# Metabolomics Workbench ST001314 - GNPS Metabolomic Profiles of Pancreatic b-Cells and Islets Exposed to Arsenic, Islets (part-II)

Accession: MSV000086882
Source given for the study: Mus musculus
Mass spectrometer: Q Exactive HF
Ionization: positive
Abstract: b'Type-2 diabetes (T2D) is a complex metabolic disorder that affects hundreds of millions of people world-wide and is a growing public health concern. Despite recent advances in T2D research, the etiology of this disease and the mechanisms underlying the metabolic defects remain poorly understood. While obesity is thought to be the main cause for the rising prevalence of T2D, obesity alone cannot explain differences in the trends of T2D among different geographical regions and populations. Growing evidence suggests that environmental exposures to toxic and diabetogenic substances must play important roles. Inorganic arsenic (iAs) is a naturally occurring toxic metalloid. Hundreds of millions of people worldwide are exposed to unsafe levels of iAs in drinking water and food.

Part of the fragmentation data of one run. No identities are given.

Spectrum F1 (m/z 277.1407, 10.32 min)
> 61.0804 22,
> 84.9594 50,
> 102.9673 26,
> 123.0415 30,
> 165.0474 46,
> 202.0568 38,
> 203.0229 17,
> 203.0633 357,
> 203.1032 45,
> 213.9502 22,
> 231.0538 54,
> 235.0350 311,
> 235.0822 27,
> 245.0771 160,
> 262.9258 43,
> 263.0627 54,
> 277.1386 999

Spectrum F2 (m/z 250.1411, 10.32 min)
> 84.9600 49,
> 98.9843 232,
> 145.0970 63,
> 165.0432 66,
> 188.9686 327,
> 192.9639 116,
> 204.0184 60,
> 204.9696 80,
> 205.0111 191,
> 205.9835 192,
> 206.9794 999,
> 217.9843 75,
> 218.9808 353,
> 219.0298 51,
> 219.0504 83,
> 220.9950 78,
> 222.9763 76,
> 235.9939 121,
> 236.9449 68,
> 236.9913 732

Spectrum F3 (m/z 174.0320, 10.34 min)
> 81.9448 34,
> 98.9594 218,
> 114.9641 76,
> 116.9662 62,
> 117.9660 74,
> 118.9629 44,
> 130.9813 54,
> 131.9819 120,
> 132.0807 128,
> 132.9782 54,
> 145.9973 68,
> 146.9944 32,
> 157.9980 67,
> 159.0149 106,
> 159.1037 32,
> 160.0139 999,
> 160.9638 58,
> 161.0102 391,
> 174.0319 73

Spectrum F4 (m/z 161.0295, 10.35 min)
> 88.0213 38,
> 96.9375 193,
> 97.0041 36,
> 102.9480 31,
> 103.9391 31,
> 113.0187 162,
> 114.9484 140,
> 115.0145 999,
> 116.9653 54,
> 119.0158 58,
> 119.9502 31,
> 121.9495 31,
> 127.0345 454,
> 129.0301 961,
> 130.9813 34,
> 132.9583 222,
> 133.0249 204,
> 133.0646 37,
> 146.9707 175,
> 146.9931 75,
> 147.0160 110,
> 147.0408 123,
> 159.0128 177

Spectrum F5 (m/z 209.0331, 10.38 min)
> 84.9596 999,
> 98.9864 54,
> 102.9702 141,
> 120.9807 32,
> 144.9901 96,
> 162.9986 279,
> 177.0086 52,
> 181.0069 41

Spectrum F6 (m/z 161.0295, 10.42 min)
> 96.9376 209,
> 97.0041 44,
> 103.9393 33,
> 113.0190 144,
> 114.9485 134,
> 115.0145 999,
> 116.9659 40,
> 119.0191 64,
> 119.9505 44,
> 127.0345 435,
> 129.0303 963,
> 130.9814 33,
> 132.9586 232,
> 133.0249 191,
> 133.0645 36,
> 146.9711 183,
> 146.9935 67,
> 147.0163 97,
> 147.0411 142,
> 159.0133 153

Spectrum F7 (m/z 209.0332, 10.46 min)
> 84.9596 999,
> 98.9865 51,
> 102.9701 142,
> 120.9809 38,
> 144.9900 94,
> 162.9978 265,
> 177.0079 50,
> 181.0059 38

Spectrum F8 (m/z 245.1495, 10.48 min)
> 55.9345 27,
> 84.9595 44,
> 157.0972 99,
> 167.9185 25,
> 168.9256 29,
> 168.9745 22,
> 181.9337 15,
> 183.9119 470,
> 183.9489 19,
> 185.9278 60,
> 186.9353 28,
> 198.9884 74,
> 199.0234 21,
> 199.9437 139,
> 201.9223 239,
> 203.9380 98,
> 212.9486 21,
> 213.0017 28,
> 213.0407 21,
> 213.0836 17,
> 213.9594 153,
> 217.0332 36,
> 217.9535 260,
> 219.9316 71,
> 230.9592 23,
> 231.0515 65,
> 231.9688 152,
> 245.1501 999

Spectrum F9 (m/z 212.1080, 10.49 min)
> 83.0216 345,
> 84.9597 999,
> 88.0749 147,
> 88.9526 432,
> 102.9697 152,
> 116.9856 204,
> 123.0823 82,
> 134.9966 238,
> 135.1174 89,
> 153.0087 96,
> 153.0546 502,
> 159.0131 91,
> 166.9854 138,
> 168.9736 608,
> 179.9053 121,
> 180.1353 231,
> 181.0495 610,
> 182.9895 277,
> 184.9707 141,
> 198.9864 972,
> 212.1041 698

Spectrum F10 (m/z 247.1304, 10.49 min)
> 84.9596 124,
> 113.0714 21,
> 158.9276 125,
> 171.0065 24,
> 176.9395 60,
> 182.9033 71,
> 182.9377 22,
> 183.9119 32,
> 184.9116 58,
> 185.9100 27,
> 186.9238 59,
> 189.0168 40,
> 200.9490 47,
> 202.9231 41,
> 203.0317 22,
> 204.9344 105,
> 214.9173 31,
> 214.9606 24,
> 215.0931 24,
> 216.7754 25,
> 216.8234 23,
> 218.9536 50,
> 219.0251 66,
> 219.0893 34,
> 222.9419 27,
> 232.9272 243,
> 233.0421 80,
> 247.1306 999

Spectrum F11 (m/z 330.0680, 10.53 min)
> 84.9596 817,
> 98.9842 288,
> 102.9705 81,
> 176.9916 37,
> 270.0450 60,
> 288.0578 223,
> 298.0401 196,
> 306.0682 74,
> 315.8850 122,
> 316.0525 999,
> 317.0559 44,
> 330.0668 78

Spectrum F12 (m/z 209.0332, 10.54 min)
> 84.9597 999,
> 98.9865 53,
> 102.9702 158,
> 120.9811 44,
> 144.9904 90,
> 162.9989 286,
> 177.0079 56,
> 181.0060 39

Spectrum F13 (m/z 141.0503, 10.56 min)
> 75.0998 114,
> 82.9474 53,
> 95.0078 48,
> 96.9626 110,
> 97.0380 48,
> 99.0025 64,
> 113.0187 931,
> 123.0544 41,
> 127.0342 999

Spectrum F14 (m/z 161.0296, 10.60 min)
> 88.0219 35,
> 96.9375 180,
> 97.0047 34,
> 113.0187 141,
> 114.9480 129,
> 115.0145 999,
> 116.9654 45,
> 119.0164 72,
> 119.9515 33,
> 127.0345 406,
> 129.0302 887,
> 132.9586 216,
> 133.0248 189,
> 146.9715 180,
> 146.9935 49,
> 147.0174 98,
> 147.0416 114,
> 159.0130 152

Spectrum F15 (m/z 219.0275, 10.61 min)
> 84.9594 50,
> 141.0003 76,
> 156.9904 42,
> 172.9853 34,
> 175.0010 182,
> 187.0005 154,
> 190.9942 173,
> 203.1420 42,
> 205.0112 999,
> 219.0293 125

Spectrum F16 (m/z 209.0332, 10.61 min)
> 84.9596 999,
> 98.9866 49,
> 102.9701 169,
> 120.9808 41,
> 144.9904 96,
> 162.9980 277,
> 177.0094 51,
> 181.0037 39

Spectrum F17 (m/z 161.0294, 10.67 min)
> 88.0215 37,
> 96.9376 193,
> 97.0038 51,
> 113.0189 145,
> 114.9480 148,
> 115.0145 999,
> 116.9659 41,
> 119.0188 68,
> 127.0345 441,
> 128.9639 31,
> 129.0302 929,
> 132.9582 178,
> 133.0249 216,
> 133.0613 42,
> 146.9712 173,
> 146.9935 61,
> 147.0167 88,
> 147.0409 125,
> 159.0130 151

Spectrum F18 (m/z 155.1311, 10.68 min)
> 60.0810 81,
> 90.9032 32,
> 95.0081 52,
> 99.0031 113,
> 106.9434 105,
> 108.9589 104,
> 113.0188 999,
> 123.0030 94,
> 127.0344 94,
> 141.0133 555

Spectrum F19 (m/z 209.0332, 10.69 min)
> 84.9595 999,
> 98.9863 60,
> 102.9700 139,
> 120.9808 33,
> 144.9899 90,
> 162.9976 262,
> 177.0075 50,
> 181.0052 34

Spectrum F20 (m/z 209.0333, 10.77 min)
> 84.9596 999,
> 98.9864 54,
> 102.9701 155,
> 120.9808 44,
> 144.9901 88,
> 162.9981 275,
> 177.0074 54,
> 181.0057 35

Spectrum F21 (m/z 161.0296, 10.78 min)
> 96.9375 188,
> 102.9481 30,
> 113.0189 146,
> 114.9482 144,
> 115.0144 999,
> 116.9650 39,
> 119.0161 76,
> 119.9506 43,
> 127.0345 415,
> 129.0301 963,
> 132.9583 205,
> 133.0246 193,
> 133.0614 38,
> 146.9714 177,
> 146.9935 48,
> 147.0172 99,
> 147.0414 123,
> 159.0132 139

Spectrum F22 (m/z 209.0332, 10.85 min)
> 84.9596 999,
> 98.9863 60,
> 102.9701 82,
> 135.0801 117,
> 144.9852 125,
> 162.9970 192

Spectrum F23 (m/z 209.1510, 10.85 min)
> 84.9596 999,
> 98.9863 67,
> 102.9701 90,
> 135.0802 112,
> 144.9897 139,
> 162.9957 208,
> 209.1527 50

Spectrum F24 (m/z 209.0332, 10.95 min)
> 84.9597 999,
> 98.9866 43,
> 102.9701 142,
> 120.9813 36,
> 144.9896 87,
> 162.9980 262,
> 177.0090 53,
> 181.0044 37

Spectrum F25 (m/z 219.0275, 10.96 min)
> 53.0390 36,
> 84.9596 63,
> 141.0002 73,
> 156.9907 42,
> 175.0016 150,
> 187.0005 149,
> 190.9949 153,
> 191.0604 40,
> 203.1444 37,
> 205.0115 999,
> 219.0281 105

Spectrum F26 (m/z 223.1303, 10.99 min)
> 74.9527 65,
> 83.9303 70,
> 84.9596 427,
> 90.9481 108,
> 104.9507 57,
> 105.9354 120,
> 127.9563 212,
> 134.9598 70,
> 144.9583 76,
> 145.0168 63,
> 145.9657 536,
> 149.0234 277,
> 149.9609 214,
> 159.9823 186,
> 162.9935 173,
> 163.0283 301,
> 163.9767 590,
> 177.9625 493,
> 177.9994 323,
> 181.9883 129,
> 191.0231 227,
> 191.1047 250,
> 191.9791 99,
> 195.9770 156,
> 196.0110 66,
> 205.0592 118,
> 208.9563 96,
> 223.1328 999

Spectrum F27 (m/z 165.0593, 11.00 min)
> 84.9596 999,
> 102.9701 160,
> 104.9480 94,
> 106.9636 96,
> 116.9856 68,
> 120.0199 105,
> 120.9807 54,
> 121.0163 53,
> 134.9963 77

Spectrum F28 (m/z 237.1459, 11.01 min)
> 84.9597 116,
> 90.9770 97,
> 137.0965 51,
> 159.0931 48,
> 163.0020 56,
> 172.9841 26,
> 173.0739 66,
> 174.9562 73,
> 178.0573 66,
> 178.9491 25,
> 179.1073 72,
> 190.9526 99,
> 190.9977 199,
> 191.0639 61,
> 192.0700 121,
> 192.9645 289,
> 204.9664 115,
> 205.0130 158,
> 205.0838 28,
> 206.9810 67,
> 208.9610 180,
> 209.0024 37,
> 218.9852 39,
> 219.0623 31,
> 220.0652 31,
> 222.9744 476,
> 223.9778 50,
> 237.1498 999

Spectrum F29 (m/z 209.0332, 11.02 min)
> 84.9596 999,
> 98.9864 54,
> 102.9702 135,
> 144.9899 103,
> 162.9976 254,
> 177.0082 52,
> 181.0054 37

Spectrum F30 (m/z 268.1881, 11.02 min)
> 84.9595 95,
> 90.9763 80,
> 220.1218 36,
> 222.9001 109,
> 236.1619 999,
> 236.2157 55,
> 240.9086 181,
> 245.9701 58,
> 254.1062 33,
> 268.1866 737

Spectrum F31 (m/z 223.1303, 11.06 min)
> 84.9599 304,
> 90.9473 117,
> 104.9504 92,
> 105.9345 159,
> 115.9666 69,
> 123.0824 65,
> 127.9565 194,
> 135.0798 75,
> 145.9663 565,
> 149.0237 309,
> 149.9621 180,
> 159.9823 173,
> 162.9943 143,
> 163.0281 285,
> 163.9764 625,
> 167.9690 89,
> 177.9625 500,
> 177.9994 335,
> 181.9887 106,
> 191.0236 227,
> 191.1028 236,
> 191.9812 81,
> 194.9823 66,
> 195.9756 125,
> 205.1598 76,
> 208.9569 105,
> 220.9794 66,
> 223.1335 999

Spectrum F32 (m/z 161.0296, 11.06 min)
> 88.0215 31,
> 96.9375 170,
> 97.0042 46,
> 113.0190 150,
> 114.9484 129,
> 115.0146 999,
> 116.9652 41,
> 119.0166 75,
> 119.9508 41,
> 127.0345 432,
> 129.0302 996,
> 132.9585 200,
> 133.0249 196,
> 133.0630 45,
> 146.9718 166,
> 146.9934 35,
> 147.0156 105,
> 147.0408 123,
> 159.0132 111

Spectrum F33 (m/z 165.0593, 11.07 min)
> 84.9595 999,
> 102.9701 150,
> 104.9481 94,
> 106.9636 93,
> 116.9856 65,
> 120.0199 105,
> 120.9806 51,
> 121.0163 53,
> 134.9962 80

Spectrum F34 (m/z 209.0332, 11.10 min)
> 84.9596 999,
> 98.9865 52,
> 102.9702 146,
> 120.9808 35,
> 144.9901 88,
> 162.9974 245,
> 177.0094 42,
> 181.0039 35

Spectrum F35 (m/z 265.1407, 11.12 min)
> 84.9599 78,
> 158.9281 32,
> 169.0564 45,
> 187.0638 174,
> 190.9864 45,
> 202.9856 73,
> 205.0744 999,
> 219.0289 31,
> 219.0905 168,
> 220.9953 157,
> 223.0846 373,
> 232.9278 104,
> 232.9949 42,
> 233.1070 31,
> 237.1004 71,
> 237.9092 38,
> 250.9398 52,
> 251.0072 75,
> 265.1413 264

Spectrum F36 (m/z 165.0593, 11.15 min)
> 84.9597 999,
> 102.9702 151,
> 104.9479 103,
> 106.9637 105,
> 116.9858 65,
> 120.0200 109,
> 120.9808 48,
> 121.0165 56,
> 134.9965 71

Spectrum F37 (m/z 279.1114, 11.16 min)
> 55.9347 36,
> 80.9482 74,
> 84.9596 280,
> 149.0234 101,
> 158.9276 249,
> 169.0547 41,
> 176.9375 125,
> 186.9220 150,
> 187.0639 125,
> 204.9329 186,
> 205.0744 719,
> 214.9168 159,
> 219.0909 65,
> 222.9440 45,
> 223.0853 230,
> 232.9275 999,
> 233.0695 246,
> 233.9273 38,
> 234.0560 99,
> 246.9424 105,
> 247.0837 43,
> 248.0705 40,
> 250.9381 489,
> 251.0779 130,
> 252.0635 74,
> 264.9530 56

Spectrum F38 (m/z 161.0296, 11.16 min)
> 88.0211 31,
> 96.9374 184,
> 97.0038 33,
> 105.0029 30,
> 113.0186 156,
> 114.9484 113,
> 115.0144 999,
> 116.9654 35,
> 119.0161 75,
> 119.9505 40,
> 127.0344 443,
> 129.0301 976,
> 132.9583 180,
> 133.0247 190,
> 133.0608 34,
> 146.9713 158,
> 146.9929 33,
> 147.0156 97,
> 147.0405 116,
> 159.0131 110

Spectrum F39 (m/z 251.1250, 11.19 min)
> 60.0802 126,
> 84.9585 103,
> 98.9845 340,
> 140.9985 38,
> 158.9289 42,
> 163.0313 60,
> 174.9519 76,
> 174.9876 46,
> 188.9691 388,
> 191.0227 53,
> 191.0587 72,
> 192.9611 147,
> 204.9288 57,
> 204.9686 53,
> 205.0103 269,
> 205.0726 122,
> 206.9798 999,
> 207.9795 59,
> 218.9395 40,
> 218.9797 393,
> 219.0513 100,
> 219.9761 37,
> 220.9922 128,
> 222.9750 58,
> 223.0863 153,
> 236.9904 655,
> 237.9881 73

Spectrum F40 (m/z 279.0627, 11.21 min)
> 80.9475 65,
> 84.9596 245,
> 149.0238 136,
> 158.9278 236,
> 176.9370 134,
> 186.9224 153,
> 204.9330 189,
> 214.9172 170,
> 222.9431 48,
> 232.9275 999,
> 246.9445 124,
> 247.1322 37,
> 250.9383 504,
> 264.9592 56,
> 279.0629 151

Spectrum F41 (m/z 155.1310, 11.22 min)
> 60.0809 101,
> 95.0084 55,
> 99.0033 104,
> 106.9434 115,
> 108.9588 114,
> 113.0188 999,
> 123.0031 95,
> 127.0348 102,
> 141.0134 520

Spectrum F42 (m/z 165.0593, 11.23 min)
> 84.9596 999,
> 102.9702 144,
> 104.9482 102,
> 106.9636 104,
> 116.9857 67,
> 120.0199 113,
> 120.9809 45,
> 121.0164 55,
> 134.9963 73

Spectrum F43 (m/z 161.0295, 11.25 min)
> 88.0214 31,
> 96.9375 185,
> 97.0038 40,
> 113.0187 150,
> 114.9482 116,
> 115.0145 999,
> 116.9655 35,
> 119.0159 67,
> 119.9509 33,
> 127.0346 460,
> 129.0302 945,
> 132.9586 170,
> 133.0248 181,
> 146.9714 148,
> 146.9934 36,
> 147.0160 88,
> 147.0407 120,
> 159.0132 90

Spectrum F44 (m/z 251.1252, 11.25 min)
> 60.0800 14,
> 69.0334 16,
> 84.9591 25,
> 98.9838 93,
> 121.0272 23,
> 149.0596 220,
> 174.9545 11,
> 174.9909 11,
> 188.9699 92,
> 190.9866 12,
> 191.0604 15,
> 192.9621 37,
> 204.9680 14,
> 205.0104 86,
> 205.0787 20,
> 205.1215 194,
> 206.9796 265,
> 207.9786 20,
> 218.9808 87,
> 219.0501 33,
> 220.9932 28,
> 221.0976 13,
> 222.9765 20,
> 233.1164 310,
> 234.1193 14,
> 236.9906 178,
> 237.9897 18,
> 251.1223 999

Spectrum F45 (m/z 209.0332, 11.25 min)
> 84.9595 999,
> 98.9865 44,
> 100.9585 31,
> 102.9700 149,
> 117.0003 32,
> 120.9805 40,
> 144.9897 91,
> 162.9966 268,
> 177.0089 54,
> 181.0043 34

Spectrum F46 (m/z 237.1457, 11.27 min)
> 84.9596 93,
> 90.9761 78,
> 102.9710 19,
> 108.9277 24,
> 144.9917 29,
> 163.0021 49,
> 172.9841 31,
> 174.9537 66,
> 179.1072 42,
> 181.0443 21,
> 190.9546 53,
> 190.9956 183,
> 192.9650 187,
> 204.9648 128,
> 205.0104 94,
> 206.9793 70,
> 208.9621 144,
> 218.9800 31,
> 220.0711 39,
> 222.9743 310,
> 223.9749 51,
> 237.1493 999

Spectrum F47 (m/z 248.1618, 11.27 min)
> 84.9599 75,
> 156.8917 40,
> 174.9025 34,
> 185.0153 56,
> 185.9109 93,
> 192.9135 58,
> 201.9465 48,
> 202.1744 32,
> 202.8974 117,
> 203.0244 62,
> 203.9180 48,
> 204.9905 46,
> 219.9495 43,
> 220.0346 36,
> 220.9055 345,
> 221.0328 52,
> 233.9705 42,
> 234.9203 41,
> 238.9187 69,
> 248.1635 999

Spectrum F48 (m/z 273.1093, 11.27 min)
> 84.9595 533,
> 90.9765 171,
> 141.1825 127,
> 182.9395 291,
> 183.9124 662,
> 200.9172 207,
> 201.9234 399,
> 202.9134 832,
> 219.9266 136,
> 220.9208 255,
> 226.9491 144,
> 227.9330 195,
> 227.9773 248,
> 230.9055 301,
> 245.9858 173,
> 258.8983 999,
> 259.0854 264

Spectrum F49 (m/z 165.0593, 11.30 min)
> 84.9596 999,
> 102.9701 157,
> 104.9478 103,
> 106.9637 106,
> 116.9857 64,
> 120.0200 116,
> 120.9807 57,
> 121.0162 55,
> 134.9962 79,
> 138.0304 31

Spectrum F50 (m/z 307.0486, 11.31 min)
> 84.9596 525,
> 90.9771 104,
> 93.0390 49,
> 102.9697 85,
> 103.0063 136,
> 121.0175 69,
> 158.9271 51,
> 165.0483 538,
> 186.9231 61,
> 204.9330 54,
> 207.0326 307,
> 207.0661 129,
> 214.9190 93,
> 221.0967 71,
> 225.0428 967,
> 232.9285 425,
> 243.0527 209,
> 246.9451 83,
> 247.1255 61,
> 250.9374 247,
> 251.0227 552,
> 269.0322 942,
> 275.1132 86,
> 278.9044 82,
> 283.0575 64,
> 289.1327 55,
> 292.9228 58,
> 307.0486 999

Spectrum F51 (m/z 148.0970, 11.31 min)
> 84.9596 999,
> 88.0756 32,
> 102.9702 156,
> 120.9810 39,
> 121.0276 81
